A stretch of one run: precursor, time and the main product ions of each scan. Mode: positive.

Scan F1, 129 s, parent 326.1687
MZ <- c(326.169, 296.158, 239.137, 291.780, 93.907, 89.006, 91.035, 64.078, 71.105, 59.070)
y <- c(1000, 178, 103, 27, 24, 22, 19, 19, 18, 18)

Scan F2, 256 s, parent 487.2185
MZ <- c(209.079, 137.058, 123.042, 197.079, 223.094, 283.117, 297.132, 165.053, 193.084, 265.107, 121.063, 357.156, 105.973, 325.125)
y <- c(1000, 546, 495, 233, 165, 147, 123, 89, 75, 74, 74, 74, 59, 58)

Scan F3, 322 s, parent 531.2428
MZ <- c(123.042, 137.058, 179.068, 121.063, 197.078, 165.053, 211.095, 253.105, 181.084, 193.084, 263.955, 271.116, 101.965, 419.895)
y <- c(1000, 633, 225, 221, 173, 104, 103, 98, 82, 72, 67, 64, 63, 52)

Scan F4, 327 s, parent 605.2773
MZ <- c(123.042, 137.057, 197.079, 179.068, 253.106, 225.109, 121.063, 211.094, 165.053, 486.915, 471.235, 404.754, 224.933, 213.770)
y <- c(1000, 901, 406, 131, 104, 99, 98, 95, 89, 70, 70, 70, 61, 60)

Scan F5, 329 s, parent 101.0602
MZ <- c(60.045, 101.060, 59.061, 59.050, 83.050, 55.055, 73.040)
y <- c(1000, 909, 398, 140, 63, 55, 23)

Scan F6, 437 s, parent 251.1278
MZ <- c(251.127, 125.060, 123.081, 111.045, 109.065, 167.107, 205.122, 121.101, 193.084, 163.111, 123.117, 97.066, 109.102, 83.050)
y <- c(1000, 661, 566, 331, 266, 266, 253, 230, 230, 184, 173, 163, 156, 153)

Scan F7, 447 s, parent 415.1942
MZ <- c(119.086, 123.042, 415.194, 209.080, 255.121, 137.058, 197.079, 113.061, 123.081, 97.066, 181.084, 223.096, 283.116, 183.063)
y <- c(1000, 447, 284, 274, 272, 151, 114, 112, 110, 110, 105, 85, 72, 65)

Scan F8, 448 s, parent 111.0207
MZ <- c(88.005, 97.010, 93.071, 55.055, 83.050, 83.086, 91.055, 81.071, 69.071, 69.034, 78.999, 87.005, 95.050, 55.019)
y <- c(1000, 416, 227, 162, 50, 48, 47, 46, 30, 29, 29, 24, 23, 21)

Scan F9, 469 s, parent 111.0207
MZ <- c(88.005, 97.010, 93.070, 55.055, 83.050, 83.086, 91.055, 81.071, 78.999, 57.936, 67.055, 69.071, 87.005, 106.015)
y <- c(1000, 377, 171, 105, 47, 43, 42, 39, 29, 28, 27, 24, 23, 23)

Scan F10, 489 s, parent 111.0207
MZ <- c(88.005, 97.010, 93.070, 55.055, 106.015, 83.086, 83.050, 91.055, 87.005, 95.050, 98.962, 81.071, 78.999, 79.055)
y <- c(1000, 507, 158, 113, 41, 38, 37, 35, 33, 27, 27, 26, 26, 25)

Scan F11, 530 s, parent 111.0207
MZ <- c(88.005, 97.010, 93.071, 55.055, 83.086, 79.000, 91.055, 83.050, 81.071, 79.055, 106.015, 69.034, 69.071, 67.055)
y <- c(1000, 388, 136, 91, 54, 42, 39, 38, 29, 29, 20, 16, 15, 14)

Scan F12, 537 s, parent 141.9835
MZ <- c(118.968, 59.931, 100.957, 60.045, 141.984, 113.964, 100.113, 128.963, 55.055, 83.086, 72.938, 131.974, 90.949)
y <- c(1000, 192, 171, 68, 66, 48, 38, 31, 25, 24, 21, 19, 17)

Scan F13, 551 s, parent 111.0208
MZ <- c(88.005, 97.010, 93.070, 55.055, 83.086, 81.071, 91.055, 79.055, 83.050, 79.000, 95.050, 57.034, 55.019, 69.034)
y <- c(1000, 457, 198, 134, 56, 47, 45, 40, 36, 34, 23, 23, 21, 18)

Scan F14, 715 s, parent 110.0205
MZ <- c(87.005, 77.999, 96.010, 72.938, 90.948)
y <- c(1000, 186, 79, 57, 30)

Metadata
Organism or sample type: Homo sapiens
Instrument: Q Exactive
Preparation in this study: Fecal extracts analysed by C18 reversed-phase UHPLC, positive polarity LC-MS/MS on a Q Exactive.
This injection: method: C18 RP-UHPLC, positive LC-MS/MS, Q Exactive; material: feces; time: day 03
Data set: SEED - Hyperbaric Follow-Up Nov 2020
Keywords: human, fecal
